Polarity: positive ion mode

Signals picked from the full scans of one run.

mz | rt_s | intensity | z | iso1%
381.080 | 95 | 2.2e1 | - | -
228.973 | 96 | 2.1e1 | - | -
189.043 | 97 | 7.4e0 | - | -
211.967 | 97 | 1.9e1 | - | -
182.087 | 98 | 1.6e1 | - | -
127.036 | 98 | 7.1e0 | - | -
290.568 | 98 | 5.1e0 | - | -
515.121 | 99 | 9.1e0 | - | -
322.593 | 99 | 3.8e1 | - | -
124.051 | 100 | 2.2e1 | - | -
696.079 | 100 | 9.1e0 | - | -
515.132 | 100 | 5.1e0 | - | -
166.063 | 100 | 2.7e1 | - | -
121.067 | 100 | 1.5e1 | - | -
143.963 | 101 | 1.3e1 | - | -
114.070 | 101 | 8.1e0 | - | -
117.936 | 102 | 1.1e1 | - | -
114.973 | 102 | 7.1e0 | - | -
313.577 | 102 | 7.1e0 | - | -
145.964 | 102 | 7.0e0 | - | -
514.125 | 103 | 2.6e1 | - | -
169.011 | 103 | 7.2e0 | - | -
127.041 | 105 | 1.5e1 | - | -
514.138 | 105 | 2.5e1 | - | -
127.037 | 107 | 1.0e1 | - | -
143.961 | 107 | 1.2e1 | - | -
155.002 | 108 | 1.8e1 | - | -
323.091 | 109 | 1.9e1 | - | -
337.086 | 109 | 5.5e0 | - | -
330.061 | 109 | 5.0e1 | - | -
102.091 | 109 | 1.3e1 | - | -
102.127 | 110 | 7.5e0 | - | -
128.956 | 110 | 2.1e1 | - | -
185.992 | 110 | 8.2e0 | - | -
142.963 | 111 | 7.4e0 | - | -
115.963 | 112 | 5.8e0 | - | -
275.566 | 112 | 3.4e1 | - | -
361.005 | 112 | 1.8e1 | - | -
243.047 | 112 | 1.8e1 | - | -
269.563 | 112 | 1.5e1 | - | -
145.015 | 112 | 5.8e0 | - | -
147.046 | 113 | 4.4e1 | - | -
486.114 | 113 | 2.9e1 | - | -
242.563 | 113 | 1.5e1 | - | -
148.051 | 113 | 1.0e1 | - | -
152.058 | 113 | 4.5e1 | - | -
117.940 | 113 | 5.1e0 | - | -
269.161 | 114 | 3.2e1 | - | -
259.045 | 114 | 1.8e1 | - | -
127.044 | 114 | 6.2e0 | - | -
219.051 | 115 | 1.5e1 | - | -
230.987 | 115 | 5.2e0 | - | -
170.045 | 115 | 3.0e1 | - | -
159.033 | 115 | 2.2e1 | - | -
115.969 | 116 | 7.1e0 | - | -
241.161 | 116 | 3.0e1 | - | -
169.016 | 116 | 2.9e1 | - | -
114.976 | 116 | 9.1e0 | - | -
111.021 | 116 | 5.1e0 | - | -
185.992 | 117 | 1.0e1 | - | -
321.029 | 118 | 6.1e0 | - | -
260.164 | 118 | 3.0e1 | - | -
588.125 | 118 | 1.5e1 | - | -
121.066 | 118 | 1.4e1 | - | -
111.028 | 118 | 5.5e0 | - | -
229.160 | 119 | 2.9e1 | - | -
247.136 | 119 | 2.2e1 | - | -
142.969 | 119 | 6.8e0 | - | -
128.954 | 119 | 2.2e1 | - | -
143.965 | 120 | 1.1e1 | - | -
158.967 | 120 | 3.5e1 | - | -
182.971 | 120 | 8.1e0 | - | -
643.176 | 120 | 6.1e0 | - | -
130.972 | 121 | 2.5e1 | - | -
116.070 | 122 | 2.8e1 | - | -
117.934 | 122 | 5.1e0 | - | -
133.108 | 122 | 4.8e1 | - | -
258.144 | 122 | 3.0e1 | - | -
116.075 | 122 | 2.3e1 | - | -
102.090 | 124 | 1.7e1 | - | -
111.017 | 125 | 7.1e0 | - | -
112.961 | 125 | 6.8e0 | - | -
158.008 | 125 | 1.6e1 | - | -
326.187 | 125 | 1.0e1 | - | -
261.048 | 126 | 1.5e1 | - | -
307.583 | 126 | 9.1e0 | - | -
171.156 | 127 | 6.1e0 | - | -
143.960 | 128 | 1.0e1 | - | -
208.951 | 128 | 5.1e0 | - | -
322.081 | 129 | 9.1e0 | - | -
111.022 | 130 | 1.1e1 | - | -
143.040 | 130 | 9.2e0 | - | -
130.968 | 130 | 2.3e1 | - | -
261.148 | 131 | 4.6e1 | - | -
155.010 | 132 | 2.2e1 | - | -
210.942 | 134 | 7.1e0 | - | -
130.972 | 135 | 2.5e1 | - | -
158.966 | 135 | 4.9e1 | - | -
203.149 | 135 | 3.3e1 | - | -
186.957 | 135 | 1.4e1 | - | -
160.078 | 135 | 1.3e1 | - | -
143.959 | 136 | 8.1e0 | - | -
209.046 | 136 | 1.9e1 | - | -
151.103 | 136 | 9.3e0 | - | -
110.024 | 136 | 5.1e0 | - | -
111.023 | 137 | 1.2e1 | - | -
130.051 | 137 | 7.1e0 | - | -
356.031 | 137 | 1.0e1 | - | -
115.964 | 138 | 1.0e1 | - | -
110.019 | 140 | 7.1e0 | - | -
100.511 | 140 | 8.1e0 | - | -
112.962 | 140 | 5.4e0 | - | -
142.965 | 141 | 1.1e1 | - | -
102.094 | 142 | 2.5e1 | - | -
115.968 | 142 | 8.3e0 | - | -
158.005 | 143 | 2.0e1 | - | -
139.965 | 143 | 8.5e0 | - | -
102.098 | 143 | 2.1e1 | - | -
162.022 | 143 | 6.1e0 | - | -
155.002 | 144 | 2.8e1 | - | -
318.171 | 144 | 1.4e1 | - | -
121.089 | 145 | 1.5e1 | - | -
111.982 | 146 | 1.1e1 | - | -
155.006 | 147 | 2.1e1 | - | -
143.952 | 148 | 7.5e0 | - | -
169.981 | 148 | 5.1e0 | - | -
112.022 | 149 | 6.9e0 | - | -
452.172 | 150 | 2.5e1 | - | -
195.133 | 150 | 6.1e0 | - | -
116.072 | 151 | 8.1e0 | - | -
115.964 | 151 | 7.1e0 | - | -
110.021 | 152 | 6.1e0 | - | -
223.961 | 152 | 5.1e0 | - | -
130.054 | 152 | 5.4e0 | - | -
131.051 | 153 | 2.7e1 | - | -
111.018 | 154 | 1.5e1 | - | -
159.954 | 155 | 6.1e0 | - | -
201.009 | 156 | 9.1e0 | - | -
288.201 | 156 | 9.1e0 | - | -
453.176 | 156 | 9.1e0 | - | -
130.967 | 157 | 2.8e1 | - | -
102.013 | 157 | 9.1e0 | - | -
117.940 | 157 | 7.1e0 | - | -
143.967 | 157 | 6.1e0 | - | -
114.970 | 157 | 1.2e1 | - | -
316.195 | 158 | 5.1e0 | - | -
369.997 | 159 | 4.2e1 | - | -
385.119 | 159 | 1.4e1 | - | -
142.968 | 159 | 8.0e0 | - | -
145.936 | 159 | 7.1e0 | - | -
261.046 | 160 | 3.6e1 | - | -
111.023 | 160 | 1.7e1 | - | -
201.009 | 163 | 7.1e0 | - | -
102.094 | 164 | 2.6e1 | - | -
110.021 | 164 | 7.1e0 | - | -
130.012 | 164 | 7.1e0 | - | -
110.016 | 165 | 7.1e0 | - | -
220.049 | 167 | 1.1e1 | - | -
231.970 | 167 | 8.1e0 | - | -
422.166 | 168 | 1.4e1 | - | -
159.971 | 169 | 9.1e0 | - | -
130.969 | 170 | 2.7e1 | - | -
158.006 | 170 | 1.9e1 | - | -
259.047 | 171 | 3.7e1 | - | -
155.006 | 171 | 2.7e1 | - | -
189.126 | 171 | 2.6e1 | - | -
111.020 | 171 | 1.6e1 | - | -
231.172 | 174 | 2.3e1 | - | -
115.966 | 174 | 9.1e0 | - | -
112.014 | 174 | 7.1e0 | - | -
344.198 | 175 | 6.1e0 | - | -
143.959 | 175 | 5.5e0 | - | -
135.104 | 176 | 3.6e1 | - | -
350.073 | 176 | 2.7e1 | - | -
185.990 | 176 | 1.8e1 | - | -
335.108 | 176 | 1.4e1 | - | -
319.146 | 177 | 4.7e1 | - | -
128.955 | 178 | 3.2e1 | - | -
142.968 | 178 | 9.1e0 | - | -
128.037 | 178 | 6.1e0 | - | -
111.018 | 179 | 1.9e1 | - | -
189.052 | 179 | 1.3e1 | - | -
137.971 | 179 | 6.1e0 | - | -
145.932 | 180 | 9.1e0 | - | -
102.015 | 181 | 7.1e0 | - | -
143.966 | 183 | 8.1e0 | - | -
100.507 | 184 | 8.1e0 | - | -
112.958 | 184 | 5.9e0 | - | -
130.968 | 187 | 2.6e1 | - | -
229.161 | 187 | 3.0e1 | - | -
128.955 | 187 | 2.8e1 | - | -
100.511 | 187 | 7.1e0 | - | -
157.085 | 188 | 7.1e0 | - | -
201.013 | 189 | 1.3e1 | - | -
110.018 | 189 | 1.1e1 | - | -
128.958 | 192 | 2.6e1 | - | -
483.052 | 193 | 4.1e1 | - | -
182.987 | 193 | 1.2e1 | - | -
307.175 | 193 | 4.9e1 | - | -
114.971 | 193 | 1.2e1 | - | -
155.006 | 194 | 2.3e1 | - | -
115.075 | 195 | 5.9e0 | - | -
128.956 | 195 | 2.2e1 | - | -
115.966 | 196 | 1.1e1 | - | -
143.961 | 196 | 6.1e0 | - | -
359.230 | 197 | 3.8e1 | - | -
375.218 | 198 | 6.0e0 | - | -
130.971 | 198 | 3.4e1 | - | -
283.180 | 199 | 1.9e1 | - | -
155.993 | 199 | 6.1e0 | - | -
727.201 | 200 | 8.1e0 | - | -
139.976 | 200 | 8.1e0 | - | -
112.966 | 200 | 6.1e0 | - | -
112.019 | 201 | 1.3e1 | - | -
107.073 | 201 | 8.1e0 | - | -
190.054 | 202 | 3.4e1 | - | -
155.004 | 203 | 3.3e1 | - | -
102.017 | 204 | 8.1e0 | - | -
140.964 | 204 | 5.1e0 | - | -
100.511 | 205 | 1.0e1 | - | -
128.953 | 206 | 2.9e1 | - | -
111.021 | 208 | 2.3e1 | - | -
114.975 | 208 | 1.1e1 | - | -
139.972 | 208 | 9.3e0 | - | -
197.084 | 208 | 1.4e1 | - | -
171.150 | 209 | 6.1e0 | - | -
186.962 | 209 | 2.3e1 | - | -
115.971 | 209 | 1.0e1 | - | -
145.935 | 209 | 9.3e0 | - | -
612.177 | 210 | 2.8e1 | - | -
391.206 | 210 | 6.1e0 | - | -
111.519 | 210 | 5.1e0 | - | -
110.020 | 211 | 1.4e1 | - | -
185.985 | 211 | 1.3e1 | - | -
375.229 | 211 | 6.1e0 | - | -
115.967 | 212 | 8.1e0 | - | -
130.970 | 213 | 3.0e1 | - | -
127.075 | 213 | 2.2e1 | - | -
112.017 | 213 | 1.0e1 | - | -
158.008 | 215 | 2.0e1 | - | -
201.012 | 216 | 1.2e1 | - | -
681.073 | 216 | 2.5e1 | - | -
693.099 | 216 | 2.4e1 | - | -
1216.226 | 216 | 2.3e1 | - | -
585.179 | 216 | 2.2e1 | - | -
318.043 | 217 | 1.5e1 | - | -
694.088 | 217 | 1.5e1 | - | -
595.151 | 217 | 1.0e1 | - | -
100.511 | 217 | 8.1e0 | - | -
130.161 | 218 | 1.1e1 | - | -
139.962 | 218 | 7.1e0 | - | -
439.188 | 218 | 2.2e1 | - | -
185.986 | 220 | 1.3e1 | - | -
406.170 | 221 | 2.4e1 | - | -
158.005 | 221 | 2.0e1 | - | -
102.092 | 222 | 2.1e1 | - | -
402.176 | 222 | 1.1e1 | - | -
130.008 | 223 | 1.2e1 | - | -
117.935 | 223 | 8.7e0 | - | -
110.017 | 223 | 1.1e1 | - | -
143.968 | 224 | 1.2e1 | - | -
169.978 | 224 | 1.0e1 | - | -
128.954 | 225 | 3.1e1 | - | -
112.021 | 225 | 1.2e1 | - | -
159.965 | 225 | 1.2e1 | - | -
126.963 | 225 | 6.1e0 | - | -
265.153 | 226 | 3.4e1 | - | -
186.963 | 226 | 2.5e1 | - | -
114.973 | 226 | 1.3e1 | - | -
452.173 | 226 | 4.1e1 | - | -
130.970 | 226 | 3.6e1 | - | -
451.137 | 226 | 1.1e1 | - | -
743.199 | 227 | 2.6e1 | - | -
616.160 | 227 | 6.1e0 | - | -
634.074 | 228 | 3.6e1 | - | -
100.512 | 228 | 7.1e0 | - | -
603.132 | 229 | 4.3e1 | 1 | 29
407.175 | 229 | 1.9e1 | - | -
139.968 | 230 | 6.4e0 | - | -
128.952 | 230 | 2.9e1 | - | -
1214.219 | 231 | 3.4e1 | - | -
1163.304 | 231 | 3.1e1 | - | -
159.971 | 231 | 1.1e1 | - | -
142.968 | 231 | 6.1e0 | - | -
338.556 | 232 | 2.9e1 | - | -
634.571 | 232 | 1.9e1 | 1 | 53
600.116 | 232 | 3.8e1 | - | -
597.151 | 232 | 2.6e1 | - | -
601.603 | 233 | 6.1e0 | - | -
625.174 | 233 | 2.3e1 | - | -
201.015 | 233 | 1.8e1 | - | -
112.962 | 234 | 5.8e0 | - | -
447.099 | 235 | 3.7e1 | - | -
102.093 | 235 | 2.1e1 | - | -
1886.388 | 235 | 1.3e1 | - | -
628.156 | 235 | 1.3e1 | - | -
662.090 | 236 | 2.2e1 | - | -
158.006 | 236 | 2.2e1 | - | -
110.018 | 237 | 1.1e1 | - | -
100.510 | 238 | 1.0e1 | - | -
759.234 | 238 | 1.0e1 | - | -
112.968 | 238 | 8.5e0 | - | -
115.970 | 239 | 1.2e1 | - | -
111.988 | 239 | 9.0e0 | - | -
126.965 | 240 | 5.1e0 | - | -
337.067 | 240 | 4.8e1 | - | -
111.018 | 240 | 3.0e1 | - | -
154.999 | 240 | 2.8e1 | - | -
209.158 | 241 | 2.7e1 | - | -
110.022 | 241 | 1.2e1 | - | -
143.967 | 241 | 6.4e0 | - | -
185.989 | 242 | 1.3e1 | - | -
272.118 | 243 | 2.0e1 | - | -
246.190 | 243 | 1.7e1 | - | -
956.146 | 244 | 3.5e1 | - | -
169.980 | 245 | 7.1e0 | - | -
293.070 | 246 | 3.5e1 | - | -
612.163 | 246 | 3.0e1 | - | -
481.977 | 246 | 1.9e1 | - | -
102.014 | 247 | 8.1e0 | - | -
139.966 | 247 | 7.1e0 | - | -
610.259 | 247 | 2.8e1 | - | -
151.042 | 247 | 2.4e1 | - | -
481.099 | 248 | 2.6e1 | - | -
581.158 | 248 | 1.4e1 | - | -
112.016 | 248 | 1.2e1 | - | -
114.977 | 248 | 6.1e0 | - | -
110.018 | 249 | 1.1e1 | - | -
330.560 | 249 | 3.4e1 | - | -
612.170 | 249 | 1.9e1 | - | -
587.141 | 250 | 5.0e1 | - | -
593.133 | 250 | 3.3e1 | 1 | 62
1186.226 | 250 | 1.1e1 | - | -
1129.323 | 250 | 3.2e1 | - | -
592.618 | 250 | 2.7e1 | - | -
659.088 | 251 | 1.7e1 | - | -
102.018 | 252 | 8.5e0 | - | -
185.987 | 253 | 9.1e0 | - | -
111.990 | 253 | 9.9e0 | - | -
155.003 | 254 | 2.8e1 | - | -
757.234 | 254 | 2.8e1 | - | -
115.970 | 254 | 1.0e1 | - | -
593.151 | 254 | 1.6e1 | - | -
112.968 | 255 | 8.1e0 | - | -
625.190 | 255 | 6.1e0 | - | -
611.156 | 255 | 3.1e1 | - | -
169.981 | 255 | 6.1e0 | - | -
945.163 | 256 | 2.0e1 | - | -
633.124 | 257 | 1.7e1 | - | -
540.606 | 257 | 1.2e1 | - | -
1240.264 | 257 | 1.7e1 | - | -
529.046 | 258 | 3.2e1 | - | -
652.104 | 258 | 2.7e1 | 1 | 62
648.586 | 258 | 2.4e1 | - | -
1212.286 | 258 | 1.4e1 | - | -
139.985 | 259 | 8.1e0 | - | -
577.173 | 260 | 1.9e1 | - | -
100.511 | 260 | 1.1e1 | - | -
112.017 | 261 | 1.6e1 | - | -
741.215 | 261 | 3.9e1 | - | -
130.969 | 261 | 3.7e1 | - | -
201.014 | 261 | 1.1e1 | - | -
111.981 | 262 | 9.1e0 | - | -
126.960 | 262 | 6.1e0 | - | -
536.238 | 262 | 2.6e1 | - | -
406.062 | 263 | 3.8e1 | - | -
611.166 | 263 | 2.7e1 | - | -
147.048 | 263 | 2.1e1 | - | -
755.185 | 263 | 3.7e1 | - | -
664.091 | 263 | 2.9e1 | - | -
762.084 | 263 | 2.6e1 | - | -
1514.399 | 263 | 2.5e1 | - | -
771.204 | 264 | 3.6e1 | - | -
520.341 | 264 | 2.2e1 | - | -
841.139 | 264 | 3.9e1 | - | -
791.199 | 264 | 3.5e1 | - | -
1434.269 | 264 | 2.3e1 | - | -
484.238 | 264 | 1.2e1 | - | -
793.218 | 264 | 8.1e0 | - | -
320.082 | 264 | 7.1e0 | - | -
683.097 | 265 | 1.7e1 | - | -
143.967 | 265 | 9.1e0 | - | -
102.016 | 265 | 6.1e0 | - | -
840.141 | 265 | 3.1e1 | - | -
801.191 | 265 | 2.4e1 | - | -
657.176 | 265 | 2.3e1 | - | -
663.125 | 265 | 1.8e1 | - | -
219.111 | 266 | 2.7e1 | - | -
724.097 | 266 | 1.5e1 | - | -
676.104 | 266 | 1.1e1 | - | -
581.173 | 266 | 5.1e0 | - | -
185.987 | 267 | 1.7e1 | - | -
577.158 | 267 | 1.1e1 | - | -
611.159 | 267 | 2.7e1 | - | -
102.092 | 268 | 2.0e1 | - | -
804.763 | 268 | 9.9e0 | - | -
594.141 | 269 | 8.1e0 | - | -
483.246 | 269 | 4.7e1 | - | -
186.963 | 269 | 3.0e1 | - | -
496.227 | 269 | 1.2e1 | - | -
